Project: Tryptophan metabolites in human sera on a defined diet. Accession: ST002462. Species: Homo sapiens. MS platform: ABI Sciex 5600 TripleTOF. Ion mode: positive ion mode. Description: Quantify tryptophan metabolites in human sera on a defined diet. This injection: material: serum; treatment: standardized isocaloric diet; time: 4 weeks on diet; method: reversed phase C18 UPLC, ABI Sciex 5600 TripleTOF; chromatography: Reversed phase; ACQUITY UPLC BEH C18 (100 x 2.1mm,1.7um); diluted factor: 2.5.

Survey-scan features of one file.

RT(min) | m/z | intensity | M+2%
16.91 | 183.156 | 4.6e2 | -
16.91 | 255.259 | 1.7e2 | -
16.91 | 165.143 | 1.7e2 | -
16.91 | 306.312 | 1.3e2 | -
16.91 | 147.130 | 1.3e2 | -
16.94 | 419.365 | 2.6e2 | -
16.94 | 394.346 | 2.3e2 | -
16.94 | 357.340 | 2.1e2 | -
16.98 | 350.335 | 2.7e2 | -
16.98 | 282.283 | 2.4e2 | -
16.98 | 207.196 | 2.2e2 | -
16.98 | 339.221 | 1.3e2 | -
16.98 | 357.190 | 1.3e2 | -
16.98 | 370.855 | 1.2e2 | -
16.98 | 349.223 | 1.2e2 | -
17.02 | 374.345 | 5.0e2 | -
17.02 | 355.149 | 2.4e2 | -
17.02 | 491.431 | 2.3e2 | -
17.02 | 405.379 | 2.3e2 | -
17.02 | 342.319 | 2.1e2 | -
17.02 | 420.373 | 1.9e2 | -
17.02 | 319.231 | 1.5e2 | -
17.02 | 371.145 | 1.2e2 | -
17.02 | 417.420 | 9.7e1 | -
17.02 | 341.342 | 7.5e1 | -
17.06 | 352.360 | 6.5e2 | -
17.06 | 124.098 | 4.5e2 | -
17.06 | 277.248 | 3.3e2 | -
17.06 | 53.016 | 3.2e2 | -
17.06 | 80.055 | 2.8e2 | -
17.06 | 55.045 | 2.6e2 | -
17.06 | 217.127 | 2.3e2 | -
17.06 | 437.395 | 1.9e2 | -
17.06 | 195.121 | 1.5e2 | -
17.06 | 69.049 | 1.5e2 | -
17.06 | 371.306 | 1.1e2 | -
17.06 | 317.143 | 1.0e2 | -
17.06 | 171.117 | 9.5e1 | -
17.06 | 164.159 | 9.3e1 | -
17.06 | 311.179 | 8.4e1 | -
17.06 | 188.072 | 8.3e1 | -
17.06 | 393.875 | 7.9e1 | -
17.06 | 408.804 | 7.3e1 | -
17.10 | 429.369 | 7.1e2 | -
17.10 | 68.016 | 6.9e2 | -
17.10 | 249.213 | 6.9e2 | -
17.10 | 429.290 | 6.0e2 | -
17.10 | 371.359 | 5.6e2 | -
17.10 | 278.251 | 5.4e2 | -
17.10 | 263.266 | 5.0e2 | -
17.10 | 108.090 | 4.5e2 | -
17.10 | 410.811 | 4.4e2 | -
17.10 | 173.097 | 4.3e2 | -
17.10 | 136.124 | 4.2e2 | -
17.10 | 340.395 | 3.7e2 | -
17.10 | 124.975 | 3.4e2 | -
17.10 | 169.138 | 2.8e2 | -
17.10 | 150.141 | 2.7e2 | -
17.10 | 313.178 | 2.6e2 | -
17.10 | 239.264 | 2.2e2 | -
17.10 | 425.328 | 2.2e2 | -
17.10 | 391.825 | 2.2e2 | -
17.10 | 94.072 | 2.1e2 | -
17.10 | 321.244 | 2.0e2 | -
17.10 | 318.271 | 1.9e2 | -
17.10 | 167.086 | 1.9e2 | -
17.10 | 98.969 | 1.7e2 | -
17.10 | 130.061 | 1.7e2 | -
17.10 | 118.097 | 1.6e2 | -
17.10 | 417.325 | 1.5e2 | -
17.10 | 407.799 | 1.5e2 | -
17.10 | 355.830 | 1.4e2 | -
17.10 | 126.972 | 1.2e2 | -
17.10 | 97.960 | 7.2e1 | -
17.10 | 84.050 | 6.7e1 | -
17.14 | 354.254 | 5.2e2 | -
17.14 | 52.021 | 3.0e2 | -
17.14 | 337.205 | 2.7e2 | -
17.14 | 291.300 | 2.5e2 | -
17.14 | 305.190 | 2.3e2 | -
17.14 | 309.312 | 1.5e2 | -
17.14 | 55.011 | 1.5e2 | -
17.14 | 54.036 | 1.2e2 | -
17.14 | 332.154 | 1.1e2 | -
17.14 | 356.252 | 9.8e1 | -
17.14 | 373.315 | 9.6e1 | -
17.14 | 226.205 | 9.0e1 | -
17.14 | 279.124 | 7.9e1 | -
17.14 | 136.074 | 7.4e1 | -
17.14 | 143.972 | 7.3e1 | -
17.14 | 92.044 | 6.6e1 | -
17.14 | 91.061 | 6.5e1 | -
17.14 | 194.138 | 5.9e1 | -
17.14 | 153.106 | 5.9e1 | -
17.14 | 84.966 | 4.6e1 | -
17.14 | 115.104 | 4.4e1 | -
17.17 | 436.394 | 5.4e2 | -
17.17 | 451.431 | 1.5e2 | -
17.17 | 465.411 | 1.4e2 | -
17.17 | 255.221 | 7.7e1 | -
17.17 | 405.418 | 5.7e1 | -
17.17 | 115.974 | 5.2e1 | -
17.17 | 415.402 | 5.0e1 | -
17.17 | 339.305 | 4.9e1 | -
17.21 | 399.817 | 6.2e2 | -
17.21 | 299.292 | 2.2e2 | -
17.21 | 431.437 | 1.6e2 | -
17.21 | 236.192 | 1.4e2 | -
17.21 | 250.206 | 1.4e2 | -
17.21 | 433.417 | 9.0e1 | -
17.21 | 232.203 | 8.1e1 | -
17.21 | 351.335 | 7.8e1 | -
17.21 | 283.207 | 7.8e1 | -
17.21 | 242.308 | 7.7e1 | -
17.21 | 100.965 | 7.3e1 | -
17.21 | 487.357 | 5.5e1 | -
17.25 | 430.429 | 1.7e2 | -
17.25 | 293.314 | 7.7e1 | -
17.25 | 455.370 | 7.0e1 | -
17.25 | 342.819 | 6.6e1 | -
17.25 | 220.203 | 6.5e1 | -
17.25 | 420.300 | 6.4e1 | -
17.25 | 392.830 | 5.3e1 | -
17.29 | 311.332 | 1.1e2 | -
17.33 | 354.377 | 5.8e2 | -
17.33 | 351.290 | 3.8e2 | -
17.33 | 376.363 | 3.8e2 | -
17.33 | 205.105 | 1.5e2 | -
17.33 | 390.819 | 1.4e2 | -
17.33 | 367.343 | 7.6e1 | -
17.37 | 198.206 | 2.5e2 | -
17.40 | 170.170 | 2.4e2 | -
17.40 | 160.633 | 2.2e2 | -
17.40 | 283.200 | 1.8e2 | -
17.44 | 285.200 | 2.6e2 | -
17.44 | 156.153 | 2.2e2 | -
17.44 | 163.163 | 1.5e2 | -
17.44 | 165.180 | 1.5e2 | -
17.44 | 137.144 | 1.5e2 | -
17.44 | 125.144 | 9.6e1 | -
17.48 | 270.307 | 5.8e2 | -
17.48 | 226.238 | 5.3e2 | -
17.48 | 284.218 | 2.0e2 | -
17.48 | 149.145 | 1.8e2 | -
17.48 | 100.083 | 6.9e1 | -
17.52 | 212.224 | 3.2e2 | -
17.52 | 177.183 | 2.5e2 | -
17.52 | 285.879 | 2.2e2 | -
17.52 | 151.163 | 1.6e2 | -
17.52 | 467.427 | 1.6e2 | -
17.52 | 135.129 | 1.3e2 | -
17.52 | 121.112 | 1.0e2 | -
17.56 | 219.232 | 6.2e2 | -
17.56 | 366.279 | 3.9e2 | -
17.56 | 264.295 | 3.7e2 | -
17.56 | 287.419 | 2.9e2 | -
17.56 | 111.127 | 2.6e2 | -
17.56 | 491.430 | 2.6e2 | -
17.56 | 95.093 | 2.1e2 | -
17.56 | 97.108 | 2.0e2 | -
17.56 | 109.110 | 2.0e2 | -
17.56 | 352.218 | 1.6e2 | -
17.56 | 123.128 | 1.6e2 | -
17.56 | 111.090 | 1.5e2 | -
17.56 | 139.123 | 1.0e2 | -
17.60 | 398.809 | 7.1e2 | -
17.60 | 231.202 | 3.1e2 | -
17.60 | 115.974 | 4.2e1 | -
17.63 | 410.811 | 2.5e2 | -
17.63 | 496.391 | 1.9e2 | -
17.63 | 393.338 | 1.8e2 | -
17.63 | 415.323 | 1.6e2 | -
17.63 | 435.397 | 1.5e2 | -
17.63 | 449.413 | 1.4e2 | -
17.63 | 436.393 | 1.4e2 | -
17.63 | 319.231 | 1.3e2 | -
17.63 | 490.422 | 9.9e1 | -
17.63 | 341.133 | 9.5e1 | -
17.63 | 351.289 | 7.6e1 | -
17.63 | 427.302 | 6.3e1 | -
17.63 | 420.371 | 6.3e1 | -
17.63 | 433.418 | 6.0e1 | -
17.63 | 155.158 | 4.0e1 | -
17.67 | 256.291 | 1.6e2 | -
17.67 | 371.398 | 1.1e2 | -
17.67 | 195.122 | 1.1e2 | -
17.67 | 239.112 | 6.2e1 | -
17.67 | 84.966 | 5.3e1 | -
17.67 | 416.832 | 4.8e1 | -
17.67 | 359.332 | 4.7e1 | -
17.67 | 107.095 | 3.6e1 | -
17.67 | 301.107 | 3.2e1 | -
17.75 | 313.309 | 3.4e2 | -
17.75 | 429.371 | 1.7e2 | -
17.75 | 51.013 | 4.2e1 | -
17.79 | 366.272 | 1.4e2 | -
17.83 | 248.273 | 6.1e2 | -
17.83 | 376.363 | 4.9e2 | -
17.83 | 336.364 | 3.6e2 | -
17.83 | 184.187 | 2.6e2 | -
